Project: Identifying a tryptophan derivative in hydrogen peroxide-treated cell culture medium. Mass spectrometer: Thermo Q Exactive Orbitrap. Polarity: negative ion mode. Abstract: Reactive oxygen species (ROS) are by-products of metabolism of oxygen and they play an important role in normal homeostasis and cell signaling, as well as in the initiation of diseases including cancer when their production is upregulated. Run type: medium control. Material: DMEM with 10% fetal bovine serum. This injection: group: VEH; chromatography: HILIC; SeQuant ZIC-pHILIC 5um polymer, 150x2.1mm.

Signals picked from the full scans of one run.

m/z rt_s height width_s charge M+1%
257.1757 170 1.0e6 14 1 13
303.2330 170 9.8e5 19 1 18
326.3065 170 8.5e5 18 1 20
236.1052 170 4.2e5 12 1 15
221.1543 170 3.4e5 12 - -
309.1707 170 3.3e5 14 1 20
295.2279 170 3.1e5 16 1 25
299.2017 172 1.3e6 14 1 19
199.1698 172 9.1e5 14 1 12
241.0720 172 4.5e5 14 2 26
219.1750 174 5.5e5 22 1 16
106.0595 175 2.4e5 29 - -
171.1382 177 5.8e5 12 1 10
157.1225 180 1.2e6 11 1 8
165.0400 185 4.5e5 10 - -
143.1068 186 5.2e5 16 1 8
305.1184 186 4.5e5 17 1 19
211.1447 190 2.2e5 12 1 13
182.0087 191 3.6e5 13 1 6
242.1759 193 3.8e5 10 1 14
129.0910 196 4.6e5 8 1 6
187.0064 196 2.5e5 9 - -
199.0758 201 6.9e6 13 1 13
164.9772 201 1.1e6 10 1 4
93.0335 201 7.4e5 13 1 6
194.9880 201 3.5e5 10 - -
207.0115 202 1.1e6 8 1 8
193.0992 202 6.6e5 6 - -
129.0546 204 8.1e6 7 1 6
115.0753 204 1.0e6 6 1 6
112.9623 205 4.9e5 6 - -
113.0057 205 2.5e5 5 - -
113.0061 211 1.1e6 12 1 2
146.0238 212 6.3e5 12 1 7
112.9843 213 9.9e7 12 1 2
68.9946 213 7.7e6 16 1 1
174.9852 213 8.1e5 16 1 3
213.9633 214 2.6e5 13 1 8
166.0534 216 1.1e6 434 - -
112.9627 216 8.6e5 10 1 3
113.0065 216 8.4e5 9 - -
121.0284 224 1.2e6 13 1 6
150.0009 226 2.4e6 13 1 6
149.0000 230 2.2e5 14 - -
92.0206 231 2.7e5 18 - -
91.0210 233 5.8e6 22 - -
74.9896 234 2.5e5 18 - -
165.9781 235 3.3e6 12 1 6
115.0390 240 4.7e5 33 - -
101.0597 249 4.4e5 47 1 4
106.0600 251 2.3e5 21 - -
106.0205 251 2.2e5 12 - -
105.9350 255 2.3e5 18 - -
123.9010 257 4.5e5 20 - -
114.9352 258 9.7e5 18 1 2
121.0285 263 3.0e5 20 1 7
107.0431 268 1.3e6 156 1 2
159.0667 268 6.1e5 136 - -
118.0400 268 5.5e5 133 - -
82.0287 268 2.3e5 12 - -
121.0284 271 3.2e5 16 - -
106.0199 271 2.5e5 26 - -
82.0287 273 2.6e5 12 - -
121.0397 276 6.6e5 22 1 7
83.0240 278 2.3e6 149 - -
165.0773 287 4.0e5 33 - -
81.0447 295 4.7e5 162 - -
82.0287 295 2.7e5 29 - -
106.0595 296 2.4e5 21 - -
87.0440 306 5.2e5 29 1 3
133.9907 318 8.4e5 18 1 3
92.0243 324 1.1e6 149 - -
90.0087 324 3.3e5 103 - -
82.0287 324 2.5e5 12 - -
106.0595 324 2.3e5 6 - -
106.0598 337 2.3e5 9 - -
82.0287 337 2.3e5 27 - -
166.0170 338 4.9e6 20 1 3
339.9834 339 2.4e5 16 - -
107.0241 346 2.5e5 17 - -
134.0462 353 3.2e5 40 - -
107.0241 358 2.2e5 16 - -
87.0077 359 2.8e5 22 - -
218.1030 367 2.2e6 26 1 10
73.0284 371 1.4e6 22 - -
110.9747 374 2.6e5 15 - -
124.0063 375 5.4e5 17 - -
82.9531 397 4.2e5 13 - -
114.0290 403 2.4e5 16 - -
164.0345 404 3.5e5 8 - -
338.0373 407 3.3e5 22 - -
160.0605 407 2.4e5 20 1 8
164.0707 409 9.3e6 17 1 9
174.0981 409 3.1e6 16 - -
199.0371 413 4.9e5 21 1 5
89.0383 415 4.2e5 11 - -
89.0077 416 3.4e5 9 - -
89.0387 417 4.0e5 12 - -
91.0276 419 2.2e5 19 - -
89.0232 423 3.6e7 22 1 4
172.9571 423 1.8e6 30 - -
187.0412 423 9.2e5 17 1 7
232.9244 423 2.2e5 26 - -
288.9862 423 2.2e5 19 - -
92.0333 425 9.3e5 18 - -
154.9464 426 2.9e5 30 - -
89.0084 427 2.8e5 8 - -
131.0353 430 9.0e5 38 1 5
91.0290 430 7.8e5 49 - -
159.0667 430 4.7e5 39 1 8
171.0668 430 4.4e5 39 - -
157.0511 430 4.3e5 40 1 9
130.0400 430 4.0e5 31 - -
118.0400 430 3.7e5 39 - -
175.0618 430 3.1e5 39 - -
189.0775 430 2.6e5 39 1 12
162.0664 430 2.3e5 39 1 8
172.0621 430 2.3e5 39 1 8
198.0779 430 2.3e5 40 - -
90.0087 430 2.2e5 24 - -
130.0862 442 1.2e7 17 1 6
137.1034 442 2.5e6 16 - -
307.0175 443 3.8e5 9 1 8
133.0509 444 1.1e7 17 - -
128.0343 444 1.4e6 17 1 9
132.0477 444 3.8e5 15 - -
134.0481 444 2.7e5 14 - -
155.0331 446 2.5e5 14 - -
131.0444 446 2.3e5 15 - -
209.9485 457 7.8e5 13 1 10
267.0736 457 4.9e5 18 1 10
146.9650 461 3.3e6 19 - -
130.0862 466 9.9e6 17 1 7
137.1034 466 2.1e6 18 - -
235.9533 466 7.4e5 37 - -
313.9312 466 2.3e5 39 - -
131.0353 474 3.8e5 14 - -
146.0449 477 3.7e6 17 1 6
320.0113 479 2.2e5 12 - -
154.0567 480 2.1e6 16 - -
322.0092 480 2.4e5 14 1 8
203.0820 484 1.0e6 18 1 10
132.0670 490 2.2e5 14 - -
131.0353 492 3.8e5 18 - -
126.9040 496 8.7e5 15 - -
106.0400 503 8.2e6 25 1 5
107.0352 503 3.2e6 25 1 4
132.0557 503 8.1e5 8 - -
145.0511 503 6.6e5 8 1 6
131.0353 503 5.6e5 7 - -
163.0617 503 5.3e5 8 1 6
91.0290 503 5.1e5 29 - -
92.0244 503 4.3e5 29 1 3
121.0510 503 3.7e5 8 1 5
136.0507 503 3.6e5 8 1 5
122.0350 503 3.2e5 8 - -
120.0557 503 3.1e5 25 1 5
110.0349 503 2.8e5 25 1 3
186.0779 503 2.7e5 8 1 8
150.0664 503 2.5e5 8 - -
157.0512 503 2.4e5 8 1 9
159.0668 503 2.3e5 8 - -
130.0401 503 2.3e5 8 1 6
172.9571 511 3.1e6 113 - -
154.9465 517 4.9e5 113 - -
173.9567 518 2.8e5 111 - -
131.0353 521 3.6e5 18 - -
95.9791 525 3.1e5 13 - -
131.0352 526 2.9e5 7 - -
116.0706 531 7.2e6 16 1 0
122.0844 531 1.5e6 16 - -
117.0740 531 3.5e5 17 1 6
119.0717 546 1.9e6 14 - -
120.0688 546 9.8e5 14 - -
114.0550 546 6.0e5 14 - -
117.0650 546 5.3e5 14 1 15
131.0353 546 2.7e5 13 - -
131.0353 550 3.4e5 8 - -
180.0659 560 9.2e6 17 1 9
190.0932 560 3.3e6 16 - -
354.0321 560 9.0e5 14 1 6
196.0738 560 6.6e5 11 1 6
202.0480 560 6.5e5 20 1 9
383.1229 560 4.0e5 14 1 18
393.1503 560 2.7e5 14 1 9
364.0595 560 2.6e5 14 1 11
96.9764 566 2.2e5 225 - -
291.0657 568 3.3e5 21 - -
95.9791 568 3.2e5 85 - -
76.9689 568 2.9e5 246 - -
107.0352 575 2.5e6 34 1 4
135.0289 575 1.4e6 15 1 4
132.0557 575 6.0e5 34 - -
145.0510 575 5.1e5 34 - -
163.0617 575 4.1e5 34 - -
131.0353 575 3.8e5 10 - -
121.0509 575 2.8e5 34 - -
122.0349 575 2.7e5 34 - -
148.0507 575 2.6e5 34 1 7
90.9703 578 3.4e5 147 - -
131.0353 581 4.4e5 4 1 6
107.0432 581 3.2e5 34 - -
245.0430 582 2.7e6 11 1 6
94.9795 586 6.5e6 284 - -
129.0183 586 2.8e5 15 1 5
164.0377 588 4.9e6 12 1 5
338.0042 588 9.1e5 11 1 2
211.0008 588 3.2e5 12 1 5
131.0353 589 3.2e5 7 - -
131.0353 596 4.2e5 11 - -
123.9010 596 2.8e5 24 - -
174.8279 600 6.7e5 7 - -
170.8324 602 3.6e6 14 1 4
168.8354 602 2.3e6 13 - -
176.8253 602 2.5e5 13 - -
167.8359 602 2.3e5 13 - -
115.0026 603 2.4e5 12 - -
174.8281 605 5.3e5 9 - -
131.0353 606 3.0e5 14 - -
155.9102 606 2.4e5 10 1 11
208.9340 607 7.6e6 14 - -
210.9310 607 3.1e6 14 - -
209.9337 607 7.2e5 14 1 12
280.1039 607 3.6e5 14 1 11
134.8936 607 2.3e5 17 - -
286.9120 609 1.7e6 14 - -
288.9091 609 6.6e5 14 - -
232.9244 609 5.7e5 19 - -
130.9563 609 3.7e5 15 - -
181.0711 609 2.7e5 13 1 5
336.8987 609 2.5e5 18 1 21
287.9117 609 2.3e5 13 1 11
217.0480 610 1.6e6 13 1 7
330.9191 610 1.3e6 20 1 22
312.9085 610 8.2e5 20 1 20
128.8911 610 8.1e5 20 - -
258.9211 610 3.1e5 21 - -
285.0456 610 2.7e5 10 - -
130.8882 612 9.5e5 18 1 11
308.0989 612 7.8e5 11 1 11
329.9229 612 2.6e5 20 - -
92.9269 613 2.0e6 29 - -
94.9240 613 1.3e6 29 - -
246.0571 613 2.2e5 31 - -
146.8658 614 2.2e5 19 - -
96.9859 620 2.4e5 16 - -
198.9537 621 3.4e5 20 - -
252.9415 623 2.5e5 20 - -
142.9719 627 5.9e5 14 - -
195.9755 627 5.8e5 12 - -
140.9749 627 5.4e5 14 - -
193.9785 627 4.3e5 12 - -
87.9715 627 4.2e5 14 - -
89.9686 627 2.9e5 14 - -
197.9726 627 2.6e5 14 - -
70.9449 629 1.7e6 15 - -
72.9420 629 1.5e6 15 - -
96.9515 629 2.8e5 18 - -
74.9390 629 2.4e5 15 - -
195.0504 630 9.0e6 18 1 0
112.9845 630 1.6e6 18 1 2
346.0560 630 1.5e6 10 1 11
196.0538 630 5.3e5 18 1 20
97.9720 630 2.6e5 22 - -
96.9686 632 2.4e7 30 1 1
156.0424 632 5.3e5 9 1 4
117.0183 632 4.2e5 20 1 4
215.0323 634 1.7e7 12 1 6
292.0724 634 1.4e7 10 1 8
242.0797 634 5.9e6 10 1 7
89.0233 636 1.9e6 53 1 3
170.8325 636 1.6e6 12 - -
75.0076 636 1.1e6 30 1 2
168.8354 636 1.0e6 13 - -
172.8295 636 8.5e5 12 1 9
312.1317 636 4.2e5 13 1 7
549.1765 636 3.2e5 10 1 23
172.8311 636 2.2e5 15 - -
132.8668 637 7.1e5 18 - -
129.0547 637 2.4e5 80 1 8
318.0960 639 1.4e7 12 1 9
171.0055 639 8.8e6 12 1 2
256.0955 639 2.3e6 12 1 7
197.0214 639 1.9e6 12 1 4
226.0483 639 4.5e5 12 - -
134.8639 639 3.7e5 16 - -
115.0390 639 3.6e5 108 - -
124.9999 639 2.3e5 12 - -
118.0498 642 1.8e7 15 1 4
74.0236 642 5.8e5 13 - -
662.1040 642 5.3e5 13 1 20
375.1541 642 3.3e5 11 1 9
123.0603 644 1.2e6 13 - -
253.9147 644 4.1e5 10 1 5
251.9177 644 3.2e5 10 - -
298.1144 645 2.4e6 9 1 10
259.0911 645 2.5e5 9 - -
130.0611 647 8.9e5 12 1 4
292.0163 647 4.5e5 11 1 4
165.0183 653 1.2e7 14 1 9
88.0393 653 3.7e6 14 1 4
121.0284 653 3.1e6 14 1 7
208.9341 653 9.2e5 16 - -
210.9312 653 3.1e5 16 - -
92.0464 655 3.3e5 11 - -
172.9571 656 9.4e5 15 - -
154.0613 657 3.8e6 17 1 6
242.0516 657 4.1e5 21 1 6
107.0352 657 3.2e5 15 1 4
95.9791 657 2.8e5 46 - -
101.0233 657 2.3e5 19 1 4
163.0725 658 3.3e6 18 - -
179.0554 658 3.7e5 14 1 7
71.0127 658 3.0e5 15 - -
113.0234 658 2.9e5 16 1 6
193.0726 662 3.8e5 10 1 3
166.0535 662 3.2e5 240 - -
330.1423 664 1.1e6 9 1 6
161.0447 664 5.4e5 13 1 9
235.0755 664 4.4e5 10 - -
324.0441 664 3.4e5 12 1 9
123.9010 665 5.5e5 79 - -
311.0936 667 8.5e6 12 1 4
309.0868 667 2.2e6 12 1 21
306.0768 667 1.1e6 12 - -
307.0802 667 6.1e5 14 - -
308.0835 667 5.7e5 12 - -
323.1468 667 3.6e5 11 - -
150.0440 668 4.9e5 14 - -
150.1102 668 4.4e5 8 - -
301.1648 668 3.9e5 11 - -
265.0865 668 3.6e5 11 - -
150.0776 670 5.6e7 13 1 0
132.0670 670 2.2e6 13 - -
149.0744 670 2.0e6 13 - -
172.0598 670 7.7e5 14 - -
436.1085 670 7.0e5 11 1 8
145.0610 670 6.7e5 13 1 16
151.0746 670 3.7e5 13 - -
148.0711 670 3.4e5 13 - -
297.0755 670 3.3e5 11 - -
123.9808 670 2.7e5 5 - -
275.0936 672 4.5e5 10 - -
150.0452 672 3.8e5 8 - -
124.0063 673 3.7e7 13 1 2
249.0220 673 9.2e5 10 1 5
150.1114 673 4.7e5 14 - -
271.0042 673 4.3e5 11 - -
297.9728 673 2.8e5 14 - -
125.0057 673 2.5e5 11 - -
79.9563 673 2.5e5 8 - -
124.0309 675 3.4e5 11 - -
151.0949 676 3.2e5 6 - -
106.0400 678 2.9e6 6 1 3
107.0352 678 1.1e6 4 - -
109.0396 678 3.0e5 6 - -
132.0557 678 2.2e5 6 - -
110.9841 680 4.7e5 15 - -
307.0736 680 4.0e5 9 - -
333.1451 680 2.5e5 9 - -
286.0604 680 2.4e5 14 1 12
151.0959 681 6.8e5 6 - -
173.0438 681 6.0e5 13 - -
151.0287 681 6.0e5 9 - -
129.0377 681 3.8e5 13 - -
151.0615 683 8.2e7 13 1 0
149.0550 683 2.5e7 13 1 16
146.0450 683 9.2e6 13 - -
147.0484 683 7.5e6 13 - -
148.0517 683 6.7e6 13 - -
133.0510 683 4.8e6 15 - -
106.0683 683 4.7e6 13 - -
152.0586 683 3.6e6 13 - -
131.0443 683 1.4e6 13 1 15
105.0650 683 1.4e6 13 - -
104.0617 683 5.3e5 13 - -
102.0550 683 5.1e5 15 - -
128.0343 683 5.0e5 15 - -
103.0583 683 4.8e5 13 - -
130.0410 683 3.4e5 10 - -
334.1289 684 3.3e6 10 1 5
332.1223 684 8.8e5 10 1 23
151.0275 684 7.4e5 13 - -
151.0946 684 6.9e5 7 - -
329.1121 684 3.3e5 10 - -
330.1154 684 2.7e5 10 - -
331.1189 684 2.6e5 10 - -
149.0217 684 2.2e5 15 1 17
228.0639 686 2.3e5 14 - -
244.0589 688 2.4e7 15 1 6
96.9685 688 1.6e7 15 1 0
182.0580 688 1.3e7 15 1 4
78.9579 688 3.1e6 17 - -
122.9842 688 1.8e6 15 1 3
106.0400 688 1.8e6 9 - -
95.9607 688 1.8e6 15 - -
152.0108 688 1.5e6 17 1 3
168.0423 688 5.5e5 14 1 5
107.0352 688 5.3e5 9 - -
167.0344 688 3.6e5 14 - -
